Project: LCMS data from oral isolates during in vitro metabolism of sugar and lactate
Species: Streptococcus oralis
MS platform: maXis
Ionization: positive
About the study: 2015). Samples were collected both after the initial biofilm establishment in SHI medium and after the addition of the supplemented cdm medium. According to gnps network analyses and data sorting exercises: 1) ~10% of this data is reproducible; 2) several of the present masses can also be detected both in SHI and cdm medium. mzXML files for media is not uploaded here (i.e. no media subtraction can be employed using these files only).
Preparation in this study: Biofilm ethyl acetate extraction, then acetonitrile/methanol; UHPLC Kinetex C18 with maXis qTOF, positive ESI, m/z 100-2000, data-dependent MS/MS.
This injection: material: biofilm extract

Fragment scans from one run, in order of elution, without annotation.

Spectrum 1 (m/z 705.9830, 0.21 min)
strong (>30%): 644.0100
medium (5-30%): 276.9801 358.9733 364.9407 493.9583 518.5360 564.0849 568.4041 582.0171 602.0226 616.1270 633.2531 645.0119 650.4718

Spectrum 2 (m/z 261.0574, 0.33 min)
strong (>30%): 229.0309 261.0558
medium (5-30%): 112.9898 132.9535 171.0205 177.0050 179.0820 184.0268 185.9759 197.0941 216.0249 221.0366 230.9800 243.0417

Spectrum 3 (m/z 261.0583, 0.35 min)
strong (>30%): 261.0587
medium (5-30%): 113.0344 168.0267 173.0165 173.0505 174.9881 177.0185 190.9731 193.0939 201.0382 221.0034 229.0333 235.0204 242.9860

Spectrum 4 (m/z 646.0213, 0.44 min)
strong (>30%): 644.0079
medium (5-30%): 646.0170
weak (<5%): 214.9584 348.8868 416.4584 421.4118 424.9164 428.9793 437.0051 438.4667 508.3938 527.1050 580.0887 603.0126

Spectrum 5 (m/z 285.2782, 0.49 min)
strong (>30%): 152.0560
medium (5-30%): 96.0868 109.0996 110.0337 123.9702 131.0000 134.9714 164.9954 186.9977 214.9409 216.9237 234.9327 267.0101 277.0696

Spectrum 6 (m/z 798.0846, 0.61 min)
strong (>30%): 177.0621 644.0121
medium (5-30%): 160.0739 178.0659 241.0662 284.1505 358.8865 523.3828 546.9777 567.4032 581.3882 602.0126 623.9668 643.9504

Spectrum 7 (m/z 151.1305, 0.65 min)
strong (>30%): 134.0950 135.1033 151.1293
medium (5-30%): 51.9618 119.0713 120.0800 121.0689 123.1052 127.9887 128.0202 132.0010 135.0268 135.1664 136.1073

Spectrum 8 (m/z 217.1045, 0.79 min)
strong (>30%): 217.1033
medium (5-30%): 114.0905 128.9869 129.9960 133.1142 147.0645 148.9749 165.0039 168.9981 174.9906 177.0078 183.9862 189.0061 211.1991

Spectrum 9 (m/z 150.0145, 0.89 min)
strong (>30%): 120.0793 134.0952 135.1032 136.1052
medium (5-30%): 103.0492 104.0517 112.9560 112.9771 123.0103 124.0366 131.0122 132.0043 135.0314 146.0260

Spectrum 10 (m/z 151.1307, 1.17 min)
strong (>30%): 134.0956 135.1037 136.1069
medium (5-30%): 95.0720 103.0392 106.0652 107.0513 110.9806 117.0688 120.0820 132.0018 133.0085 137.1076 151.1305

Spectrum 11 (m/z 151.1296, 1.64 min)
strong (>30%): 134.0946 135.1039
medium (5-30%): 106.0611 108.0752 110.9745 120.0798 121.0286 122.0191 123.9703 132.0001 136.0650 136.1030 149.1208 151.1303

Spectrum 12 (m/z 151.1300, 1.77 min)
strong (>30%): 134.0959 135.1024
medium (5-30%): 104.0051 110.0058 120.0802 128.0194 132.0015 136.1049 151.1320
weak (<5%): 149.1159

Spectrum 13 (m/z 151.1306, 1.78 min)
strong (>30%): 134.0960 135.1042 136.1080
medium (5-30%): 105.9997 106.0652 112.9582 116.0033 116.9290 120.0795 137.1140 141.0193 148.1091 149.0455 151.1291

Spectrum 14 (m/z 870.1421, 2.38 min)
strong (>30%): 644.0060 645.0037
medium (5-30%): 248.1067 251.1222 397.3541 485.8488 573.3545 580.4628 601.6987 643.8633 646.0143 709.9214 718.1592 809.9730

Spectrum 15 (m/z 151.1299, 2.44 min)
strong (>30%): 134.0961 135.1031
medium (5-30%): 93.0665 105.0714 106.0652 116.9311 120.0791 128.0185 133.0912 133.9582 135.0801 136.1072 146.9945 151.1294

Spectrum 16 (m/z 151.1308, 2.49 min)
strong (>30%): 134.0965 135.1033
medium (5-30%): 52.0465 104.0457 106.0632 107.0687 108.0710 110.0100 119.0714 120.0801 122.0125 122.0961 136.1077 151.1277

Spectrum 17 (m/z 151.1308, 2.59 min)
strong (>30%): 134.0938 135.1031
medium (5-30%): 107.0472 107.0760 110.0079 110.9765 119.0714 120.0805 121.0865 122.0960 132.0004 132.0852 136.1046 151.1295

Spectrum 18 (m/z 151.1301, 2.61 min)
strong (>30%): 135.1027
medium (5-30%): 93.0607 105.0714 108.0710 110.9744 120.0771 123.0965 132.0031 134.0970 134.9413 135.0431 136.1080 138.0898 151.1297

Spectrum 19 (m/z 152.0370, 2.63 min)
strong (>30%): 135.1043 150.1273
medium (5-30%): 104.0498 111.0059 116.9289 121.9949 122.0675 128.9905 132.0042 134.0944 134.9760 136.1038
weak (<5%): 119.0692 150.0147

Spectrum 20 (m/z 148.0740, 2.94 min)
strong (>30%): 106.0017 134.0947 135.1040
medium (5-30%): 93.0588 110.9765 116.9720 120.0791 122.0213 124.0146 132.0029 136.1044

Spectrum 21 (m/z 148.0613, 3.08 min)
strong (>30%): 134.0965 135.1023
medium (5-30%): 104.0082 106.0017 110.9717 112.9518 119.0410 119.0714 120.0836 122.0917 124.0127 130.9645 131.9999 135.1402

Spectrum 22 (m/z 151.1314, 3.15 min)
strong (>30%): 134.0959 135.1037 136.1060 151.1297
medium (5-30%): 88.9617 104.0091 110.0107 110.9743 119.0735 120.0763 122.0916 132.0005 137.1092 138.9987

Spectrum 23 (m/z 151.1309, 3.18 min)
strong (>30%): 134.0942 135.1036 136.1059
medium (5-30%): 93.0702 94.0645 108.0854 118.0658 119.0673 120.0788 121.0843 136.0741 136.1345 137.1113 151.1307

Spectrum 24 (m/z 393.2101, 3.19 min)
strong (>30%): 393.2082
medium (5-30%): 104.9632 149.0232 193.9964 201.9319 210.9128 213.0019 218.8685 257.9518 297.9929 324.8942 339.9925 357.9973 365.1878

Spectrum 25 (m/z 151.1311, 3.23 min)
strong (>30%): 135.1031
medium (5-30%): 106.0652 107.0719 110.0079 118.0572 120.0765 130.9963 132.0023 134.0961 134.9089 134.9413 136.1041 149.0186 151.1303

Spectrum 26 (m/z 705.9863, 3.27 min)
strong (>30%): 644.0112
medium (5-30%): 229.9586 231.2128 271.1156 337.2751 569.9234 602.0185 602.0695 622.0255 624.0564 625.4792 636.2515 645.0098 649.3809

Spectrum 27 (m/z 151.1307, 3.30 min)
strong (>30%): 134.0951 135.1032
medium (5-30%): 111.0120 120.0808 122.0542 122.0937 132.0016 136.1053 151.1307
weak (<5%): 90.9758 110.0078 116.9288 132.0210 137.1651

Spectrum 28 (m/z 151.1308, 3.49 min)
strong (>30%): 134.0964 135.1035 151.1292
medium (5-30%): 97.9894 105.0571 106.0672 119.0714 120.0818 121.0712 121.0860 122.0191 132.0040 136.1059 149.0090

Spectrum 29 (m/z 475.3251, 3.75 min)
strong (>30%): 475.3208
medium (5-30%): 135.9999 178.9834 230.0794 231.9095 240.1124 267.1086 282.9609 319.1018 329.1737 386.9926 416.0565 419.0863 454.0430

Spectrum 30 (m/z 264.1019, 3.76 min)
strong (>30%): 264.1004
medium (5-30%): 91.0519 124.0390 151.0458 160.0489 162.0391 169.0576 194.0991 199.0647 224.0337 227.1198 245.1305 247.0983 251.0465

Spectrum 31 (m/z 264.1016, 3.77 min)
strong (>30%): 264.1015
medium (5-30%): 129.0605 149.0478 151.0444 154.0235 163.0159 167.0040 169.0576 176.1193 199.0576 199.1194 209.9371 232.1004 262.1257

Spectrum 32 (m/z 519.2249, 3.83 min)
strong (>30%): 519.2232
medium (5-30%): 211.0758 216.8446 240.0982 269.1302 329.0906 347.1418 365.1493 394.1782 446.2061 453.9114 458.9542 465.1016 465.9561

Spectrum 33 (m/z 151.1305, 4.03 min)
strong (>30%): 134.0950 135.1027 151.1291
medium (5-30%): 89.9368 106.0611 107.0761 111.0080 120.0821 122.0917 124.0811 132.0034 136.1075 138.0875 146.0262

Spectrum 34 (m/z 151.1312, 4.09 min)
strong (>30%): 134.0954 135.1019
medium (5-30%): 104.0477 105.0672 110.0600 120.0785 121.0855 122.0608 122.0905 132.0782 133.9835 136.1077 137.1069 151.1300

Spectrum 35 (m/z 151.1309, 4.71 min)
strong (>30%): 134.0948 135.1041
medium (5-30%): 110.9757 120.0779 121.8719 122.0192 132.0024 136.1056 140.0520 151.1300
weak (<5%): 93.0723 122.0939 130.0120 135.1310

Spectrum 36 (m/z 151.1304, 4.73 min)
strong (>30%): 134.0957 135.1038
medium (5-30%): 120.0805 136.1060 137.1090 139.0223 151.1307
weak (<5%): 109.0839 110.0038 110.9738 116.9286 121.0848 149.1208 149.1476

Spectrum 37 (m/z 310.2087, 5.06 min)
strong (>30%): 250.1759
medium (5-30%): 101.9531 121.0602 156.9995 188.8994 225.1880 236.0466 251.1756 257.0289 259.1039 270.9158 283.9527 288.9232 310.2083

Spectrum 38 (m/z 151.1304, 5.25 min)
strong (>30%): 135.1035 151.1314
medium (5-30%): 105.0673 106.0611 108.0834 110.1353 120.0784 132.0006 134.0955 136.1065
weak (<5%): 107.0719 122.0938 123.1031 136.1462

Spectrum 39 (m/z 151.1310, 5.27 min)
strong (>30%): 134.0963 135.1038 151.1297
medium (5-30%): 93.0712 105.0694 107.0699 120.0782 122.0956 132.0032 132.0783 136.1061 148.1066
weak (<5%): 110.9681 135.1634

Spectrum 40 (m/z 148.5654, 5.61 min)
strong (>30%): 134.0966 135.1026
medium (5-30%): 105.9402 106.0026 106.0632 120.0808 122.0939 124.0133 131.0625 136.1056
weak (<5%): 88.0126 108.9044 134.9760 147.0428

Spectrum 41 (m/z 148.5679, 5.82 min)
strong (>30%): 134.0957 135.1034
medium (5-30%): 91.0568 94.0657 105.0572 106.0058 106.0673 107.0844 119.0715 120.0811 122.1005 123.9604 134.9645 136.1042

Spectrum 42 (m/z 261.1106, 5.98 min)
strong (>30%): 261.1117
medium (5-30%): 130.9647 144.9245 147.0599 173.9998 185.1140 206.9606 208.9438 216.2036 219.0103 238.9300 238.9823 245.0133 257.0932

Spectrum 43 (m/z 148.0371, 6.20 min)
strong (>30%): 135.1036
medium (5-30%): 91.0520 106.0037 120.0783 127.9889 134.0961
weak (<5%): 95.0838 106.0674 113.9185 124.0134 124.0302 132.0784

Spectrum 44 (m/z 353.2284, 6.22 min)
strong (>30%): 353.2295
medium (5-30%): 135.0016 212.0159 220.9674 238.9146 255.9902 277.9685 291.0498 292.1203 292.1611 312.1721 320.9857 332.2252 351.2220

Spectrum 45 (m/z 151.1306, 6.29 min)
strong (>30%): 134.0954 135.1032 151.1308
medium (5-30%): 120.0810 132.0876 136.1055 148.1093
weak (<5%): 93.0723 104.0519 106.0633 118.0684 119.0759 122.0610 132.0042

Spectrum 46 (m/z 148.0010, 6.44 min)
strong (>30%): 134.0968 135.1030
medium (5-30%): 106.0040 106.0653 117.0583 120.0786 121.0823 123.9682 124.0132 132.0052 132.0693 134.0114 140.9485
weak (<5%): 136.0442

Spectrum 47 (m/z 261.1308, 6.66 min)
strong (>30%): 261.1280
medium (5-30%): 135.0039 141.9806 144.9772 158.9330 166.9270 177.9148 193.1632 196.9965 203.0168 203.0991 213.9706 220.9377 237.9679

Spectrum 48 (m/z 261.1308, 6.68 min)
strong (>30%): 261.1281
medium (5-30%): 111.0081 132.9973 193.0472 195.9449 199.9462 201.0989 213.0401 218.0453 219.9892 229.9168 231.9734 236.9284 259.1075

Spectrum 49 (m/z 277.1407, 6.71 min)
strong (>30%): 277.1402
medium (5-30%): 115.0365 131.0421 182.9810 192.9394 194.9359 212.9496 221.9981 236.0959 239.9987 249.1207 253.0437 259.1267 270.9818

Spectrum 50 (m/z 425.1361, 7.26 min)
strong (>30%): 425.1350
medium (5-30%): 107.0906 245.1192 249.8531 263.9740 295.1898 303.0583 312.9708 313.2032 318.2069 342.1802 369.9963 376.3785 397.8507

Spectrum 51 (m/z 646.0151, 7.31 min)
strong (>30%): 644.0078
medium (5-30%): 436.8101 438.9090 496.0356 552.1246 646.0126
weak (<5%): 443.1471 492.9465 495.0078 508.3988 577.8817 595.0636 600.9081 612.8914

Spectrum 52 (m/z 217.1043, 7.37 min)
strong (>30%): 217.1033
medium (5-30%): 119.9898 128.9808 148.0487 170.1958 174.9883 177.1061 196.0062 204.9983 206.0940 214.9237 215.1193
weak (<5%): 100.9890 193.0030

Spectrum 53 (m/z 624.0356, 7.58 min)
strong (>30%): 622.0295
medium (5-30%): 393.9670 475.9899 477.9893 540.0060
weak (<5%): 289.9444 329.9582 331.9538 333.9475 351.9597 413.9739 415.9763 455.9864 558.0151

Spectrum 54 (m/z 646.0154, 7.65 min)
strong (>30%): 644.0095
medium (5-30%): 238.1155 339.2341 377.9750 528.9307 616.1183 646.0250
weak (<5%): 270.9557 320.8860 345.9754 376.3169 443.9228 484.9419 604.9261

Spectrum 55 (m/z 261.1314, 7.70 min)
strong (>30%): 261.1282
medium (5-30%): 127.9688 130.9328 143.0819 158.9306 162.9171 171.0459 194.9767 198.9653 239.1516 247.1206 259.0916 259.1781 259.2806

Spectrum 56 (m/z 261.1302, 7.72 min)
strong (>30%): 261.1283
medium (5-30%): 101.9473 116.9291 128.9839 147.9979 160.9821 175.9691 181.9030 196.0034 196.9799 215.0960 222.1842 259.1012 259.1627

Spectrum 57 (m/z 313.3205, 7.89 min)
strong (>30%): 313.3200
medium (5-30%): 106.0387 142.1551 165.9695 172.1699 173.1742 193.9941 232.9293 239.9093 255.9839 278.0117 284.0606 291.0906 303.0688

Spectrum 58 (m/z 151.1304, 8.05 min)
strong (>30%): 135.1032
medium (5-30%): 120.0789 134.0964 136.1062 151.1295
weak (<5%): 91.0596 106.0653 107.0718 108.0753 121.0831 122.0955

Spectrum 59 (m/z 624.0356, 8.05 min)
strong (>30%): 622.0303
medium (5-30%): 477.9907 540.0023
weak (<5%): 269.9376 289.9445 331.9532 393.9711 415.9709 455.9915 475.9935 478.9930 541.0072 558.0165 624.0332

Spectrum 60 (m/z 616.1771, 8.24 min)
strong (>30%): 557.1604 558.1636 616.1755
medium (5-30%): 193.0943 283.0787 285.8984 398.9075 498.1566 554.8643 555.1619 556.0228 559.1835 577.0309 614.1850
